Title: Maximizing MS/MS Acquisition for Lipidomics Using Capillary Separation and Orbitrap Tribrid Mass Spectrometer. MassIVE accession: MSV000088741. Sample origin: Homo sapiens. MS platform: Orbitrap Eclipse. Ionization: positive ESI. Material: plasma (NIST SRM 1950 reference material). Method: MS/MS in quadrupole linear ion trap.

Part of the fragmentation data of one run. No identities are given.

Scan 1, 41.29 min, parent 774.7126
TOP at m/z 102.1180,184.0181.
HIGH at m/z 314.3581.
MID at m/z 85.0800,425.7350,467.7840,509.8730,541.8931,605.0591,714.9880.

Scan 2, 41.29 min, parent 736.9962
TOP at m/z 552.9510,658.9500,718.8170.
HIGH at m/z 101.9630,427.0991,510.8071,526.0340,619.7531,620.0981.
MID at m/z 654.2700.

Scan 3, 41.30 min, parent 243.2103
TOP at m/z 95.0540,135.0450,147.0440,161.1330.
HIGH at m/z 81.0340,109.0510,121.1150,133.1001,149.1481,187.1931.

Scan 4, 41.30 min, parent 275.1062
TOP at m/z 104.9570.
HIGH at m/z 56.9680,95.0111,107.0610,123.0900,135.0481,197.0181,257.1481.
MID at m/z 44.9010,163.1171.

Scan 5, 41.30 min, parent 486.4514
TOP at m/z 60.0101.
MID at m/z 88.0220,202.2030.
LOW at m/z 131.9871,183.9711,223.2481,285.0991,329.8870,358.2190,359.8541.

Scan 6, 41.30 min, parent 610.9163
TOP at m/z 355.0131,356.1340.
HIGH at m/z 510.8270.
MID at m/z 239.0600,285.0000,286.0400,299.0690,384.7650,468.8150,483.9790.

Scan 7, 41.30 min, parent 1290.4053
TOP at m/z 225.0320,239.1120.
HIGH at m/z 149.0660,221.0441,225.8780,226.9630,239.8250,295.1210,298.8380,358.8721.

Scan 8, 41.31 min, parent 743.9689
TOP at m/z 511.8760,538.9761,620.8121.
HIGH at m/z 184.0590,384.7791,412.7851,428.1130,454.7591,496.9520,578.8690.

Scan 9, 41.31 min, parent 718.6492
TOP at m/z 184.0130.
MID at m/z 86.0471,369.2631,370.2180,429.8571,513.9641,524.8450,577.6090.
LOW at m/z 402.7940,485.3410.

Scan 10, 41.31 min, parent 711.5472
TOP at m/z 570.5601.
HIGH at m/z 343.2160.
MID at m/z 80.9941,135.0191,571.0430.
LOW at m/z 95.0261,121.0611,453.1030,498.4181,571.4190.

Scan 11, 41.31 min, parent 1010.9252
TOP at m/z 338.2970,369.2810.
MID at m/z 83.1080,97.1050,105.0840,147.1060,149.1891,184.2240,303.3091,321.3130.

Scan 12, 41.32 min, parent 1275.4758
TOP at m/z 538.9270,620.9440.
HIGH at m/z 356.7341,384.8450,412.9030,469.8450,496.6030,496.9670,511.7940,619.9600.

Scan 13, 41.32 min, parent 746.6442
TOP at m/z 74.0900,184.0660.
MID at m/z 75.0350,75.9770,184.9580,364.2061,370.3550,385.1880,500.5781,624.5251.

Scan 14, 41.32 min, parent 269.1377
TOP at m/z 98.9920,100.1151.
HIGH at m/z 54.9510,56.9840,70.9700,158.1761.
MID at m/z 88.0340,111.1071,153.9490,228.1090.

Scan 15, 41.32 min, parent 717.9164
TOP at m/z 184.0670,369.3940,370.3430,428.7670,470.9760.
HIGH at m/z 386.6840,485.8150,512.7510,523.9780,608.0370.

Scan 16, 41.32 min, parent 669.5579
TOP at m/z 669.5630.
HIGH at m/z 301.1121,571.5931,652.0220.
MID at m/z 122.9380,204.9220,302.9561,426.6530,557.3570,634.6230.

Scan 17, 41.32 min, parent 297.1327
TOP at m/z 227.0361.
HIGH at m/z 54.9030,57.0041,73.0230,91.0960,225.1091.
MID at m/z 71.0380,121.0360,226.0531,282.9630.

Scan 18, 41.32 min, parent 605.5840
TOP at m/z 299.2380,346.3441,570.5881.
HIGH at m/z 95.0160,265.1740.
MID at m/z 80.9801,83.0260,85.0510,97.0890,264.2430.

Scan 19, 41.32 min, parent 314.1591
TOP at m/z 121.0790,203.1330.
HIGH at m/z 56.9900,70.9801,81.0100,91.0441,97.0971,148.9971,185.0970.
MID at m/z 54.9990.

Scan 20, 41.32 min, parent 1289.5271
TOP at m/z 147.1200,161.1120,356.6871,357.0131,368.9861,398.6971.
HIGH at m/z 91.0300,355.9510,440.8490,534.8460.

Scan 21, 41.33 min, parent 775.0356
TOP at m/z 102.0441.
HIGH at m/z 314.3260,315.2770.
MID at m/z 85.0950,426.0560,482.8680,509.9400,577.9850,605.0620,715.0140.

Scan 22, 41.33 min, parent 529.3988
TOP at m/z 104.1131,183.9951.
HIGH at m/z 102.1351,511.4020.
MID at m/z 86.0811.
LOW at m/z 85.0140,258.1990,346.2120.

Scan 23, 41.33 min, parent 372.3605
TOP at m/z 72.9760,101.0400,111.0760,128.9771,147.0030,148.0940,285.9781,358.7981.
HIGH at m/z 91.0840,149.0721.

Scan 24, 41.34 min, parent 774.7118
TOP at m/z 102.1060,184.0381.
HIGH at m/z 103.0970,146.9321,369.3371,427.8830,469.9220,511.9340,593.5730,716.9680.

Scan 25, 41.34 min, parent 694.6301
TOP at m/z 370.3960,371.3500,372.3290,510.8700,553.0140.
HIGH at m/z 369.2830,468.9290,525.9551,584.9960.
MID at m/z 426.7750.

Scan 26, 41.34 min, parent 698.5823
TOP at m/z 221.1270,224.9850,239.0690,295.0350,299.0901,328.3160,369.1750.
HIGH at m/z 148.9380,166.9621,329.1811.

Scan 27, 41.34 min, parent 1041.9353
TOP at m/z 369.3690.
HIGH at m/z 109.1500,147.0840,161.0701.
MID at m/z 81.0980,135.0780,149.0510,175.1060,233.2251,243.2940.

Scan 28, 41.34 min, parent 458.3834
TOP at m/z 127.1060,203.0930.
HIGH at m/z 109.1261,181.0571,308.2760.
MID at m/z 80.9980,121.0680,185.1601,193.0640,199.2030.

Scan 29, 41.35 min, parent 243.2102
TOP at m/z 54.9240,83.0881.
HIGH at m/z 73.0111.
MID at m/z 95.0230,147.0761,148.0300,159.9770,161.9940,188.0920,216.0780.

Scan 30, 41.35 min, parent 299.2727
TOP at m/z 57.0101,81.0130,82.9490,95.0690,133.0990,135.1391,158.9810,173.1620,187.0820,281.0201.
